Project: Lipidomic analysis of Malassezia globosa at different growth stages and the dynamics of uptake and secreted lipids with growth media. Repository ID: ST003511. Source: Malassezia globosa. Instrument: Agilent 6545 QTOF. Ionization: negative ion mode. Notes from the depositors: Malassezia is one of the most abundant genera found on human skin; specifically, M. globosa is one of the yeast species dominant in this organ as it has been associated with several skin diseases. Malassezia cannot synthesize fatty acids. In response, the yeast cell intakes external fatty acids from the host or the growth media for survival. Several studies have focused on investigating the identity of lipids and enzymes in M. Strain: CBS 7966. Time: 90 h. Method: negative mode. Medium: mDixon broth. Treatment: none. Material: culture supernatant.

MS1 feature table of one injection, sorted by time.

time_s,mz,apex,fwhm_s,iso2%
996,326.189,1.2e3,13,-
996,265.149,1.1e3,6,-
997,159.022,1.1e3,4,-
997,207.010,1.4e3,7,-
997,235.023,1.2e3,10,-
997,262.038,1.1e3,10,-
998,175.874,1.1e3,15,-
999,754.518,1.7e3,5,-
999,756.512,1.1e3,6,-
999,112.007,1.8e3,4,-
999,755.514,2.0e3,4,36
1000,656.518,1.3e3,6,-
1000,239.060,2.6e3,5,-
1000,165.041,1.8e3,7,-
1000,529.323,1.4e3,18,-
1000,206.015,1.1e3,3,-
1000,176.020,1.0e3,13,-
1001,701.503,1.0e3,5,-
1001,1317.302,1.8e3,5,30
1001,1315.299,1.5e3,5,-
1001,503.322,1.1e3,37,-
1001,313.080,1.8e3,5,-
1002,223.029,1.7e3,4,-
1002,161.004,1.5e3,2,-
1002,472.315,1.0e3,3,-
1002,1316.301,1.2e3,6,-
1002,247.024,1.4e3,6,-
1003,218.031,1.7e3,3,-
1003,128.001,1.1e3,2,-
1004,170.833,1.4e3,12,-
1004,230.014,1.1e3,9,-
1004,149.005,1.5e3,3,-
1005,176.020,1.1e3,5,-
1006,174.007,2.8e3,7,-
1006,156.014,1.6e3,4,-
1006,557.369,1.0e3,6,-
1008,1160.166,1.7e3,5,-
1008,104.998,2.8e3,8,-
1008,561.331,1.0e3,7,-
1008,558.332,1.4e3,21,-
1008,218.053,1.0e3,10,-
1008,1177.176,1.0e3,4,-
1009,1159.169,2.0e3,7,-
1009,1176.179,9.9e2,5,-
1009,461.330,1.3e3,8,-
1009,118.997,1.2e3,10,-
1009,309.175,1.0e3,8,-
1010,139.007,1.6e3,10,-
1010,216.016,1.2e3,8,-
1010,982.990,2.0e3,42,-
1010,262.039,9.9e2,3,-
1011,186.956,1.5e3,4,-
1012,1227.285,2.9e3,4,105
1012,128.998,1.5e3,4,-
1012,105.017,1.9e3,6,-
1013,1226.287,1.2e3,5,-
1013,1230.285,2.0e3,5,-
1013,104.001,1.4e3,8,-
1014,231.012,1.0e3,7,-
1014,335.013,1.3e3,9,-
1014,501.325,1.1e3,1,-
1015,129.003,1.1e3,4,-
1015,146.012,2.1e3,6,-
1015,134.865,1.4e3,3,-
1015,109.041,1.3e3,3,-
1015,233.029,1.1e3,6,-
1015,1197.235,1.1e3,4,-
1016,234.027,1.3e3,4,-
1016,248.024,1.8e3,1,-
1016,1198.238,1.1e3,6,-
1017,246.065,1.1e3,15,-
1019,123.902,1.3e3,2,-
1019,134.894,1.0e3,15,-
1019,223.028,1.1e3,8,-
1019,1055.048,1.1e3,5,-
1020,232.013,1.7e3,4,-
1020,177.002,1.3e3,6,-
1021,1218.136,1.3e3,9,-
1023,1176.180,1.0e3,7,-
1024,1089.128,1.5e3,6,-
1024,1157.169,1.9e3,11,-
1024,517.322,1.6e3,22,-
1024,531.318,3.0e3,150,-
1024,997.079,2.2e3,5,-
1024,247.023,1.3e3,5,-
1024,1161.167,1.1e3,11,-
1025,1158.170,2.3e3,14,-
1025,995.080,2.1e3,5,-
1025,416.326,1.1e3,5,-
1025,1085.131,3.0e3,6,-
1025,513.329,1.9e3,10,-
1025,998.079,1.2e3,6,-
1025,503.323,1.2e3,9,-
1025,102.005,1.1e3,6,-
1026,996.082,1.9e3,6,-
1026,235.023,1.4e3,9,-
1027,247.062,1.7e3,2,-
1027,527.449,1.1e3,6,-
1027,265.149,1.1e3,6,-
1028,559.329,1.6e3,97,-
1028,231.014,1.3e3,2,-
1028,461.332,1.3e3,7,-
1028,173.010,1.2e3,11,-
1028,460.314,2.1e3,39,-
1028,714.626,1.5e3,8,-
1029,462.314,1.1e3,21,-
1029,955.970,1.6e3,10,-
1030,713.622,3.0e3,6,-
1030,1218.136,1.2e3,11,-
1031,128.998,1.4e3,3,-
1031,116.928,1.7e3,7,-
1031,176.020,1.1e3,5,-
1032,161.004,1.3e3,6,-
1032,206.014,1.3e3,26,-
1033,529.323,1.2e3,18,-
1034,186.007,1.6e3,6,-
1035,248.969,1.2e3,3,-
1035,247.024,1.1e3,8,-
1035,132.868,1.3e3,2,-
1036,501.307,1.0e3,10,-
1036,1027.162,1.8e3,12,-
1036,128.999,1.7e3,12,-
1036,246.065,1.2e3,4,-
1038,1085.132,1.2e3,3,-
1039,182.988,1.3e3,10,-
1039,220.028,1.1e3,6,-
1039,1028.163,1.1e3,13,-
1040,1026.163,1.9e3,15,-
1040,490.325,1.1e3,9,-
1041,1025.163,1.9e3,15,-
1042,487.352,1.5e3,4,-
1043,1219.135,1.6e3,7,-
1043,1217.136,1.6e3,6,-
1043,257.937,1.1e3,9,-
1044,1218.136,1.5e3,7,-
1045,246.065,1.2e3,7,-
1047,219.049,1.6e3,10,-
1048,461.329,1.2e3,17,-
1048,123.902,1.1e3,8,-
1048,129.002,1.2e3,6,-
1049,503.323,1.1e3,15,-
1049,1177.179,1.1e3,6,-
1050,177.017,1.2e3,4,-
1050,1159.169,2.9e3,5,-
1050,1176.180,1.3e3,4,-
1050,474.312,1.0e3,23,-
1051,1157.169,2.6e3,5,-
1051,995.081,2.5e3,4,83
1051,1160.169,1.8e3,6,-
1051,1175.179,1.3e3,4,-
1052,119.025,1.0e3,8,-
1052,118.997,1.6e3,2,-
1053,162.007,9.9e2,15,-
1053,154.984,1.0e3,6,-
1054,490.318,1.3e3,9,-
1054,501.309,1.1e3,8,-
1054,173.011,1.1e3,5,-
1054,142.925,1.2e3,2,-
1054,234.027,1.2e3,6,-
1055,128.999,1.5e3,3,-
1055,416.326,1.0e3,14,-
1056,429.304,1.4e3,18,-
1056,501.324,1.0e3,5,-
1056,201.056,9.9e2,10,-
1057,165.041,2.9e3,5,-
1057,1389.319,1.2e3,5,-
1057,1391.320,1.2e3,6,-
1057,104.021,1.5e3,1,-
1058,173.011,1.0e3,2,-
1058,313.080,1.8e3,6,-
1058,223.029,1.7e3,11,-
1058,1390.321,1.4e3,5,-
1058,239.060,2.1e3,7,-
1059,161.005,1.2e3,3,-
1060,147.009,2.3e3,16,-
1060,143.901,2.6e3,22,-
1060,1027.163,1.7e3,3,27
1061,235.023,1.2e3,19,-
1061,637.591,9.9e2,6,-
1061,1026.163,1.2e3,5,-
1061,1025.163,1.1e3,5,-
1062,217.012,1.0e3,7,-
1063,326.189,1.3e3,11,-
1065,187.004,2.6e3,6,-
1065,312.173,1.1e3,5,-
1065,233.009,1.9e3,7,-
1066,445.318,1.7e3,16,-
1066,139.007,1.9e3,1,-
1067,543.319,1.2e3,6,-
1068,232.012,1.7e3,7,-
1069,204.995,2.8e3,2,-
1069,203.999,1.7e3,3,-
1069,112.006,1.2e3,6,-
1070,265.148,1.2e3,4,-
1070,257.937,1.0e3,5,-
1071,202.001,2.0e3,4,-
1071,202.998,1.9e3,2,-
1071,1027.162,1.5e3,7,-
1072,1301.304,2.6e3,5,-
1072,163.003,1.8e3,1,-
1072,472.316,1.2e3,5,-
1072,1028.164,1.1e3,8,-
1073,1025.164,2.1e3,6,-
1073,156.014,1.6e3,5,-
1073,161.004,1.0e3,17,-
1073,418.325,1.1e3,4,-
1074,1305.302,1.2e3,6,46
1074,461.331,1.0e3,5,-
1075,452.296,1.2e3,20,-
1075,490.316,1.1e3,16,-
1076,1273.254,1.4e3,6,-
1076,501.308,1.1e3,7,-
1076,335.013,1.4e3,5,-
1077,223.028,1.6e3,10,-
1077,1271.256,1.5e3,4,-
1077,116.026,1.1e3,3,-
1077,1274.254,1.0e3,5,-
1078,218.031,1.4e3,20,-
1078,173.008,1.2e3,12,-
1079,139.007,1.9e3,2,-
1079,313.079,1.0e3,13,-
1080,162.007,1.2e3,2,-
1081,234.026,1.5e3,14,-
1081,666.558,1.2e3,3,-
1081,235.023,1.1e3,12,-
1082,129.021,2.5e3,2,-
1082,1158.170,1.7e3,15,-
1082,471.382,1.2e3,4,-
1082,529.323,1.1e3,9,-
1083,1157.169,1.3e3,22,-
1083,665.554,1.2e3,7,-
1084,429.303,1.7e3,6,-
1084,246.026,1.2e3,5,-
1084,297.153,1.0e3,7,-
1085,173.009,1.2e3,2,-
1087,1219.136,2.8e3,17,-
1087,462.313,1.4e3,11,-
1087,741.534,1.1e3,6,-
1087,702.536,1.1e3,6,-
1087,457.301,1.0e3,6,-
1087,684.550,2.2e3,6,-
1087,142.925,1.1e3,6,-
1088,1218.136,2.7e3,8,-
1088,782.548,1.7e3,6,-
1088,1221.134,1.4e3,9,-
1088,753.539,1.1e3,8,-
1088,740.539,1.0e3,3,-
1088,783.547,2.5e3,6,-
1088,799.541,1.7e3,5,-
1088,769.537,1.0e3,4,62
1089,729.540,1.2e3,4,-
1089,134.865,1.2e3,6,-
1090,248.971,1.3e3,16,-
1090,490.318,1.1e3,19,-
1090,1161.172,9.9e2,5,-
1091,177.017,1.0e3,13,-
1092,502.323,1.0e3,14,-
1092,149.004,1.6e3,1,-
1094,146.012,1.7e3,4,-
1094,247.062,1.1e3,7,-
1095,218.031,1.4e3,7,-
1095,1012.878,1.8e3,6,-
1096,459.316,2.2e3,4,-
1096,501.318,1.0e3,10,-
1096,218.052,1.0e3,5,-
1097,1011.874,2.5e3,6,-
1097,247.025,1.0e3,10,-
1098,177.002,1.2e3,9,-
1098,458.318,1.2e3,3,-
1098,182.989,1.1e3,2,-
1099,249.021,1.4e3,27,-
1099,191.016,1.8e3,5,-
1100,502.325,1.3e3,2,-
1100,505.320,1.2e3,6,-
1100,113.003,2.0e3,9,-
1100,116.025,1.1e3,2,-
1101,218.929,2.2e3,4,-
1101,472.315,1.2e3,28,-
1102,139.007,1.8e3,6,-
1102,216.016,1.0e3,6,-
1103,219.049,1.5e3,4,-
1103,544.335,1.1e3,2,-
1103,187.004,1.8e3,7,-
1103,1160.168,1.5e3,10,-
1104,415.323,1.4e3,14,-
1104,192.015,1.2e3,8,-
1105,234.028,1.0e3,3,-
1106,255.234,1.1e3,4,-
1106,460.315,2.5e3,38,-
1107,175.021,1.6e3,3,-
1108,132.013,2.3e3,2,-
1108,172.830,1.1e3,6,-
1108,223.028,2.7e3,5,-
1108,313.080,1.8e3,5,-
1108,1220.135,1.7e3,8,-
1108,170.832,1.3e3,2,-
1108,453.292,1.0e3,2,-
1108,1463.339,1.1e3,4,-
1109,1217.136,2.4e3,5,-
1109,1221.132,1.6e3,6,-
1109,129.003,9.9e2,2,-
1110,186.956,1.1e3,12,-
1110,461.331,1.0e3,5,-
1111,105.017,1.4e3,5,-
1111,201.022,1.2e3,14,-
1111,246.066,1.0e3,9,-
1112,190.019,1.6e3,4,-
1112,532.320,1.4e3,17,-
1112,168.836,1.2e3,2,-
1113,1161.167,1.4e3,7,-
1113,474.313,1.1e3,15,-
1113,461.331,1.4e3,2,-
1114,104.997,2.6e3,10,-
1114,1158.171,2.4e3,6,-
1114,207.011,1.4e3,6,-
1114,118.997,1.2e3,3,-
1114,175.873,1.2e3,5,-
1114,1279.102,1.2e3,9,-
1114,162.007,1.1e3,3,-
1115,218.052,1.0e3,6,-
1116,104.001,1.2e3,5,-
1118,147.064,1.3e3,1,-
1118,461.330,1.3e3,10,-
1119,246.026,1.1e3,4,-
1119,517.321,1.9e3,14,-
1119,129.004,1.0e3,3,-
1120,149.004,1.0e3,8,-
1120,559.329,1.8e3,12,-
1120,557.368,1.2e3,7,-
1121,501.326,1.0e3,6,-
1122,206.013,1.3e3,2,-
1122,1219.135,2.7e3,9,-
1122,1160.168,2.0e3,6,-
1122,1157.169,2.3e3,5,-
1124,418.326,1.0e3,5,-
1124,173.010,1.1e3,5,-
1125,857.726,1.2e3,12,-
1126,1175.786,1.2e3,4,-
1126,457.300,1.1e3,3,-
1127,416.325,1.6e3,20,-
1127,725.643,9.9e2,35,-
1127,1374.324,1.5e3,4,-
1127,232.013,1.3e3,7,-
1127,1380.320,1.0e3,4,-
1128,187.003,2.0e3,4,-
1128,1379.321,1.6e3,4,-
1128,730.620,1.5e3,17,-
1128,186.007,1.4e3,6,-
1129,565.380,1.1e3,31,-
1131,1175.778,1.0e3,22,-
1131,1345.274,1.6e3,6,-
1132,461.329,1.1e3,5,-
1132,297.047,1.2e3,4,-
1133,233.009,1.7e3,5,-
1134,113.003,1.2e3,10,-
1134,1160.168,1.8e3,6,-
1134,128.999,1.2e3,11,-
1135,991.904,1.1e3,4,-
1136,1012.877,3.0e3,6,-
1139,249.022,1.0e3,7,-
1140,218.031,1.2e3,6,-
1140,202.019,2.1e3,6,-
1140,148.008,1.0e3,21,-
1141,415.317,1.2e3,3,-
1141,155.017,1.0e3,10,-
1142,461.327,1.0e3,4,-
1144,487.354,1.3e3,3,-
1144,132.013,1.6e3,4,-
1145,102.005,1.5e3,2,-
1145,607.461,1.0e3,4,-
1145,452.297,1.5e3,3,-
1145,157.014,1.7e3,13,-
1146,147.008,2.0e3,5,-
1148,680.623,1.8e3,6,-
1149,255.234,1.1e3,7,-
1149,530.320,1.9e3,13,-
1149,474.313,1.0e3,15,-
1150,461.330,1.2e3,8,-
1150,142.925,1.2e3,6,-
1150,1311.127,1.1e3,7,-
1151,220.027,1.0e3,17,-
1151,453.290,1.2e3,5,-
1152,1248.219,1.1e3,12,-
1152,1310.124,1.4e3,8,-
1152,143.901,2.9e3,10,-
1152,223.029,2.3e3,10,-
1152,490.320,1.1e3,15,-
1152,104.001,1.0e3,9,-
1153,165.041,2.8e3,4,-
1153,313.079,1.9e3,6,-
1153,297.154,1.0e3,8,-
1154,103.002,3.0e3,3,-
1154,559.332,1.1e3,5,-
1154,206.014,1.0e3,9,-
1155,149.007,9.9e2,6,-
1155,219.028,1.6e3,3,-
1155,1539.357,1.4e3,5,-
1155,240.061,1.1e3,4,-
1156,186.956,1.0e3,6,-
1157,1098.203,1.4e3,10,90
